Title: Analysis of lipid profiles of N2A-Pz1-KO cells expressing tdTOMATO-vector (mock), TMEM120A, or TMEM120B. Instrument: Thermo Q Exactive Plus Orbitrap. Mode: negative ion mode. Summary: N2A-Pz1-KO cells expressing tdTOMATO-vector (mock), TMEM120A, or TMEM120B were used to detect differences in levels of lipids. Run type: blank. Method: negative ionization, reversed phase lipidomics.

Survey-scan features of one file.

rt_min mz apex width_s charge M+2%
7.02 220.9960 4.9e4 18 - -
7.03 462.1851 4.8e4 10 - -
7.04 315.2289 5.1e4 26 - -
7.04 268.1636 2.5e4 23 - -
7.06 349.2788 2.9e4 28 - -
7.07 339.1812 1.8e4 39 - -
7.10 474.9627 2.9e4 17 - -
7.11 201.9576 5.1e4 24 - -
7.13 240.1323 5.7e4 22 - -
7.15 230.9801 6.5e4 31 - -
7.15 287.1864 3.2e4 58 - -
7.15 250.1575 2.2e4 13 - -
7.15 329.1969 3.3e4 58 - -
7.15 258.0520 2.7e4 30 - -
7.17 287.1501 6.3e4 11 - -
7.17 285.1166 4.2e4 24 - -
7.18 201.9576 4.9e4 16 - -
7.18 224.0235 2.6e4 6 - -
7.18 311.1864 1.9e4 55 - -
7.21 207.1391 3.6e4 26 - -
7.25 327.1813 7.1e4 58 - -
7.25 343.1761 5.5e4 42 - -
7.25 211.0976 3.4e4 16 - -
7.25 237.1497 2.8e4 30 - -
7.27 295.1552 3.6e4 38 - -
7.27 224.0233 2.9e4 3 - -
7.28 594.9631 6.1e4 15 1 -
7.29 204.9425 5.0e4 25 - -
7.30 251.1653 4.3e4 48 - -
7.34 220.9960 4.0e4 18 - -
7.34 213.0671 2.6e4 16 - -
7.35 309.1708 4.3e4 46 - -
7.36 214.0511 2.2e4 22 - -
7.38 587.0035 2.3e4 54 - -
7.39 224.0234 2.6e4 12 - -
7.40 204.9424 5.7e4 6 - -
7.42 343.2125 3.0e4 31 1 -
7.48 308.1504 1.8e4 16 - -
7.49 281.1758 2.3e4 27 - -
7.49 375.1789 1.8e4 28 - -
7.52 294.1791 4.9e4 38 - -
7.52 365.1758 4.4e4 26 - -
7.54 311.1475 1.8e4 16 - -
7.55 334.1427 2.5e4 7 - -
7.55 440.9979 2.0e4 12 - -
7.57 644.9599 7.0e4 14 - -
7.57 224.0234 2.5e4 6 - -
7.57 283.1374 1.9e4 15 - -
7.63 444.9847 1.8e4 5 - -
7.65 276.9918 2.0e4 15 - -
7.66 224.0233 2.4e4 5 - -
7.67 448.1741 5.8e4 9 1 -
7.67 239.0597 4.2e4 15 - -
7.68 300.2543 3.4e4 26 - -
7.68 374.0138 1.9e4 13 - -
7.68 300.0803 1.8e4 10 - -
7.69 401.3020 6.5e4 19 1 -
7.69 242.1480 2.9e4 23 - -
7.71 579.0047 1.8e4 7 - -
7.72 250.1574 2.9e4 12 - -
7.72 287.0673 2.5e4 23 - -
7.72 254.9610 2.4e4 32 - -
7.72 396.9307 1.7e4 12 - -
7.73 248.0800 3.7e4 15 - -
7.74 302.9938 2.4e4 23 - -
7.74 562.9881 1.8e4 7 - -
7.75 405.1425 2.8e4 16 - -
7.75 483.2623 2.5e4 7 - -
7.76 201.1496 7.5e4 26 - -
7.76 226.1530 6.9e4 31 - -
7.76 365.0729 2.2e4 10 - -
7.76 259.1914 2.1e4 16 - -
7.76 213.0153 1.9e4 8 - -
7.76 415.1381 1.8e4 6 - -
7.76 293.1394 1.7e4 15 - -
7.77 409.1665 5.6e4 16 - -
7.77 471.2624 4.0e4 12 - -
7.77 423.1522 2.8e4 12 - -
7.77 423.1368 2.5e4 3 - -
7.77 299.1862 2.1e4 17 - -
7.78 231.9785 7.6e4 52 - -
7.78 484.2700 2.2e4 7 - -
7.78 593.0202 2.2e4 16 - -
7.78 305.0485 1.9e4 12 - -
7.78 243.1601 7.9e4 59 - -
7.78 333.1351 4.9e4 14 - -
7.79 323.1063 4.3e4 16 - -
7.79 553.2842 4.1e4 10 - -
7.79 224.0234 3.5e4 15 - -
7.79 301.2019 2.9e4 24 - -
7.79 325.1033 2.8e4 11 - -
7.79 207.0308 2.8e4 8 - -
7.79 362.9603 1.8e4 9 - -
7.80 363.2944 3.8e4 10 - -
7.80 238.0721 3.3e4 31 - -
7.80 370.1758 2.9e4 13 - -
7.80 221.1547 2.0e4 10 - -
7.80 315.1811 1.8e4 5 - -
7.80 471.7638 1.8e4 12 - -
7.81 694.9577 7.2e4 11 - -
7.81 482.7559 2.7e4 6 - -
7.81 277.1808 2.1e4 11 - -
7.81 233.0296 1.9e4 10 - -
7.82 296.1297 4.0e4 17 - -
7.82 430.1572 3.1e4 12 - -
7.82 531.3024 2.3e4 8 - -
7.82 497.1411 2.2e4 12 - -
7.82 269.2485 2.0e4 24 - -
7.82 273.2070 1.8e4 8 - -
7.83 271.1913 7.0e4 15 - -
7.83 593.1598 4.2e4 15 - -
7.83 431.1839 3.7e4 17 - -
7.83 235.1703 3.5e4 17 - -
7.83 349.1465 2.7e4 14 - -
7.83 271.0197 2.4e4 5 - -
7.83 203.9902 2.3e4 26 - -
7.83 263.1478 2.3e4 10 - -
7.83 505.1399 2.2e4 7 - -
7.84 201.9575 5.2e4 44 - -
7.84 371.1721 5.0e4 14 - -
7.84 482.2543 4.1e4 9 - -
7.84 338.1316 2.8e4 23 - -
7.84 380.1592 2.3e4 11 - -
7.84 256.2000 1.9e4 23 - -
7.85 299.1486 7.9e4 11 1 -
7.85 309.1529 4.7e4 10 - -
7.85 382.1303 2.0e4 10 - -
7.85 633.0354 3.3e4 4 - -
7.85 327.2174 2.3e4 10 - -
7.85 432.9537 2.1e4 7 - -
7.85 237.9741 1.9e4 14 - -
7.86 208.0978 6.4e4 20 - -
7.86 261.0416 6.1e4 15 - -
7.86 237.1108 4.5e4 8 - -
7.87 265.2865 2.3e4 16 - -
7.88 304.9891 1.8e4 3 - -
7.88 209.9902 1.8e4 21 - -
7.88 490.9843 1.8e4 4 - -
7.89 239.1263 7.5e4 23 - -
7.89 695.0298 6.0e4 11 - -
7.89 325.2382 2.9e4 8 - -
7.89 236.0414 2.3e4 7 - -
7.89 273.1706 2.0e4 3 - -
7.90 461.1589 3.4e4 12 - -
7.91 249.1624 2.0e4 6 - -
7.91 553.9111 1.8e4 4 - -
7.91 447.0345 1.7e4 22 - -
7.91 239.0937 1.7e4 19 - -
7.91 470.2543 3.6e4 7 - -
7.91 693.0329 3.1e4 12 - -
7.91 277.1842 2.1e4 6 - -
7.91 675.1643 1.8e4 7 - -
7.91 696.0332 1.7e4 3 - -
7.92 699.0239 2.2e4 12 - -
7.92 298.1520 2.1e4 11 - -
7.92 313.2020 1.8e4 44 - -
7.93 367.2124 6.0e4 23 - -
7.93 223.1339 5.9e4 13 - -
7.93 697.0269 4.2e4 13 - -
7.93 315.0751 3.0e4 13 - -
7.93 336.9639 2.8e4 13 - -
7.93 495.3798 2.3e4 12 - -
7.93 265.0301 2.1e4 4 - -
7.93 281.1757 2.0e4 6 - -
7.93 294.1790 2.0e4 3 - -
7.93 342.9489 1.8e4 15 - -
7.93 222.9863 1.8e4 5 - -
7.94 314.0778 3.9e4 13 - -
7.94 284.9249 3.6e4 7 - -
7.95 472.8819 3.8e4 21 - -
7.95 390.1223 2.3e4 17 - -
7.95 413.2542 2.1e4 15 - -
7.97 493.8917 7.5e4 23 1 -
7.97 257.2122 7.0e4 32 - -
7.97 468.8442 4.6e4 18 - -
7.97 511.0170 3.5e4 12 - -
7.97 483.7639 2.1e4 6 - -
7.98 309.1739 7.8e4 3 - -
7.98 313.2383 3.3e4 18 - -
7.98 435.8679 2.9e4 22 - -
7.98 543.1615 2.0e4 13 - -
7.98 301.1655 1.9e4 11 - -
7.98 223.0065 1.9e4 8 - -
7.98 311.2227 3.3e4 38 - -
7.98 484.2699 2.1e4 7 - -
7.98 307.1914 1.8e4 20 - -
7.99 368.0419 2.0e4 19 - -
8.00 319.9078 3.2e4 16 - -
8.00 478.8731 3.0e4 20 - -
8.00 238.9128 2.3e4 37 - -
8.00 607.9063 1.8e4 6 - -
8.01 474.8790 7.0e4 21 - -
8.01 222.0771 6.3e4 32 - -
8.01 279.1600 5.1e4 9 - -
8.01 462.8531 4.4e4 16 - -
8.01 339.1396 2.6e4 6 - -
8.01 276.9916 2.3e4 17 - -
8.01 485.1354 2.0e4 12 - -
8.01 470.8415 1.8e4 4 - -
8.01 222.9863 1.7e4 6 - -
8.03 495.8630 5.7e4 17 - -
8.03 471.2621 3.2e4 18 - -
8.03 311.1863 2.8e4 7 - -
8.03 246.9867 2.1e4 6 - -
8.04 256.1635 3.8e4 11 - -
8.04 233.9786 3.3e4 8 - -
8.04 200.9451 1.7e4 12 - -
8.05 744.9540 7.5e4 7 - -
8.05 322.8985 5.2e4 22 - -
8.05 436.8616 3.1e4 23 - -
8.05 240.0707 3.1e4 20 - -
8.05 321.1293 3.0e4 10 - -
8.05 588.8561 2.4e4 22 - -
8.05 329.2332 2.4e4 35 - -
8.05 590.8531 1.8e4 17 - -
8.06 552.9068 3.5e4 16 - -
8.06 496.8826 2.7e4 22 - -
8.06 403.1324 2.6e4 23 - -
8.06 562.9880 2.5e4 16 - -
8.06 340.9518 1.9e4 22 - -
8.06 222.1135 1.9e4 11 - -
8.07 211.0976 4.2e4 30 - -
8.07 607.9062 1.9e4 3 - -
8.07 497.8601 1.9e4 12 - -
8.08 371.2437 2.4e4 18 - -
8.08 213.0152 2.0e4 7 - -
8.09 444.9634 2.7e4 7 - -
8.09 321.9049 2.0e4 26 - -
8.09 235.1611 1.9e4 10 - -
8.09 472.0036 1.7e4 13 - -
8.10 476.8760 5.7e4 21 - -
8.10 550.9098 4.9e4 16 - -
8.10 289.0341 1.8e4 16 - -
8.10 466.8472 7.6e4 20 1 -
8.10 226.0576 6.2e4 22 - -
8.10 317.9108 2.8e4 22 - -
8.10 553.9111 1.9e4 15 - -
8.10 410.9931 1.7e4 16 - -
8.11 277.1444 3.8e4 23 - -
8.11 283.0797 3.2e4 9 - -
8.11 281.1757 2.2e4 8 - -
8.11 222.0102 2.0e4 12 - -
8.12 253.1447 4.3e4 9 - -
8.12 344.9788 2.4e4 21 - -
8.13 310.1774 2.8e4 11 - -
8.13 259.1914 2.5e4 18 - -
8.14 233.9786 2.5e4 6 - -
8.14 239.0945 1.8e4 11 - -
8.15 433.1403 4.8e4 21 1 -
8.15 319.1932 2.6e4 8 - -
8.16 323.1684 4.8e4 20 - -
8.16 275.1685 3.1e4 12 - -
8.16 387.1561 2.4e4 7 - -
8.16 297.2069 2.0e4 9 - -
8.16 363.2002 1.8e4 11 - -
8.17 240.1686 2.4e4 12 - -
8.17 450.3587 2.1e4 12 - -
8.17 278.1397 2.4e4 4 - -
8.17 483.7637 2.2e4 6 2 -
8.17 333.2281 1.9e4 9 - -
8.18 263.0344 7.9e4 49 - -
8.18 314.1677 3.7e4 12 - -
8.18 339.1786 2.7e4 14 - -
8.18 394.9757 2.1e4 12 - -
8.18 365.0315 1.9e4 6 - -
8.18 354.2035 1.8e4 9 - -
8.19 261.0242 5.3e4 25 - -
8.19 397.2264 4.9e4 7 - -
8.19 639.1808 3.0e4 13 - -
8.19 369.1271 2.2e4 11 - -
8.19 357.2281 2.2e4 37 - -
8.19 543.1616 1.7e4 19 - -
8.20 394.1750 5.6e4 16 - -
8.20 280.1553 3.5e4 20 - -
8.20 391.2852 2.5e4 7 - -
8.20 233.9785 2.4e4 4 - -
8.20 743.0465 1.8e4 5 - -
8.21 421.2264 5.9e4 11 - -
8.21 441.2525 2.4e4 8 - -
8.21 471.7638 2.2e4 17 - -
8.21 286.0391 2.1e4 36 - -
8.21 376.3067 2.1e4 11 - -
8.21 451.1634 1.9e4 10 - -
8.21 256.1998 1.9e4 7 - -
8.21 228.0574 1.8e4 6 - -
8.22 396.1460 5.0e4 11 - -
8.22 741.0503 2.2e4 10 - -
8.22 416.1966 2.1e4 11 - -
8.23 417.1930 3.6e4 11 - -
8.23 315.2174 2.4e4 34 - -
8.23 484.7716 2.0e4 2 - -
8.23 485.2787 2.0e4 14 - -
8.23 221.0257 1.8e4 4 - -
8.23 343.2124 1.8e4 15 - -
8.23 346.2597 2.4e4 15 - -
8.23 216.1686 1.7e4 11 - -
8.24 794.9522 3.7e4 12 - -
8.24 455.1871 2.6e4 11 - -
8.24 327.2175 2.0e4 21 - -
8.24 587.0032 1.7e4 10 - -
8.25 557.1778 5.9e4 12 1 -
8.25 297.0047 1.8e4 8 - -
8.26 247.1703 4.8e4 16 - -
8.26 323.1861 3.1e4 7 - -
8.26 213.0153 2.5e4 3 - -
8.26 321.2103 2.0e4 14 - -
8.26 418.9373 1.8e4 9 - -
8.26 221.1546 1.7e4 12 - -
8.26 610.9036 1.7e4 45 - -
8.27 476.1780 2.5e4 10 - -
8.27 470.7559 2.3e4 23 - -
8.27 721.1847 2.0e4 10 - -
8.28 441.1870 2.0e4 13 - -
8.29 243.1965 7.9e4 73 - -
8.29 359.1838 7.6e4 17 1 -
8.30 279.1875 2.5e4 10 - -
8.30 246.9869 2.2e4 30 - -
8.30 390.3224 1.7e4 9 - -
8.31 383.2061 3.0e4 26 - -
8.31 264.0337 2.9e4 21 - -
8.31 339.1395 2.1e4 4 - -
8.31 270.2075 1.7e4 22 - -
8.33 272.2312 6.7e4 33 - -
8.33 389.1586 3.8e4 12 - -
8.33 393.2663 3.2e4 16 - -
8.33 263.1652 2.8e4 16 - -
8.34 313.1752 4.9e4 4 - -
8.34 302.2336 2.9e4 17 - -
8.36 315.2539 7.3e4 13 1 -
8.36 361.2787 4.4e4 17 - -
8.36 219.1390 2.6e4 18 - -
8.36 279.1877 2.0e4 8 - -
8.36 309.2071 1.8e4 15 - -
8.37 321.2199 5.1e4 16 1 -
8.37 283.1914 4.3e4 22 - -
8.37 277.1636 2.0e4 18 - -
8.37 233.9786 1.9e4 7 - -
8.38 323.1899 4.2e4 11 - -
8.39 203.9460 6.3e4 61 - -
8.40 313.1808 7.6e4 13 - -
8.42 223.1704 2.6e4 16 - -
8.42 235.1703 2.5e4 29 - -
8.44 253.1809 3.2e4 23 - -
8.44 337.1842 2.8e4 23 - -
8.45 253.1418 4.1e4 29 - -
8.45 349.2401 3.4e4 16 - -
8.45 335.1630 2.9e4 10 - -
8.46 272.1948 1.8e4 16 - -
8.47 276.9917 2.3e4 4 - -
8.48 287.2228 4.1e4 27 - -
8.49 230.1843 3.4e4 16 - -
8.49 239.1288 4.3e4 3 - -
8.50 226.0577 7.6e4 36 - -
8.50 844.9511 3.5e4 9 - -
8.50 298.2467 2.8e4 12 - -
8.50 248.1656 2.3e4 12 - -
8.50 375.1821 2.0e4 12 - -
8.52 270.2155 7.3e4 40 - -
8.52 327.1911 3.8e4 7 - -
8.52 317.2332 2.3e4 11 - -
8.52 233.9786 1.9e4 7 - -
8.53 313.0784 3.4e4 12 - -
8.54 788.9774 5.7e4 11 - -
8.54 408.1907 4.5e4 12 - -
8.54 373.0995 1.9e4 9 - -
8.55 410.1618 3.1e4 11 - -
8.55 390.3224 2.7e4 10 - -
8.55 295.1749 2.4e4 13 - -
8.55 323.2227 1.8e4 9 - -
8.55 225.1497 4.0e4 14 - -
8.55 653.1965 2.3e4 11 - -
8.55 335.1451 2.0e4 24 - -
8.55 225.0617 1.7e4 15 - -
8.56 291.1601 3.6e4 18 - -
8.56 367.2162 2.5e4 11 - -
8.57 224.0234 3.1e4 20 - -
8.58 489.1902 5.8e4 16 1 -
8.58 234.1581 5.2e4 13 - -
8.60 571.1936 3.5e4 14 - -
8.60 431.2088 2.7e4 17 - -
8.60 316.2492 2.3e4 25 - -
8.61 279.0186 2.2e4 6 - -
8.61 267.1965 3.1e4 39 - -
8.61 353.2308 1.8e4 12 - -
8.63 343.1703 3.7e4 10 - -
8.68 267.1606 2.9e4 7 - -
8.68 351.2152 2.1e4 27 - -
8.69 233.9786 1.8e4 7 - -
8.69 485.0687 1.7e4 15 - -
8.72 261.1496 2.1e4 12 - -
8.72 293.2123 1.9e4 20 - -
8.74 337.2054 6.5e4 11 - -
8.74 233.9785 1.8e4 7 - -
8.76 224.0233 2.4e4 4 - -
8.78 239.1290 2.9e4 60 - -
8.79 894.9469 2.1e4 13 - -
8.81 285.2435 4.6e4 62 - -
8.81 403.1948 2.9e4 16 - -
8.82 311.2592 1.8e4 21 - -
8.84 579.0047 1.7e4 23 - -
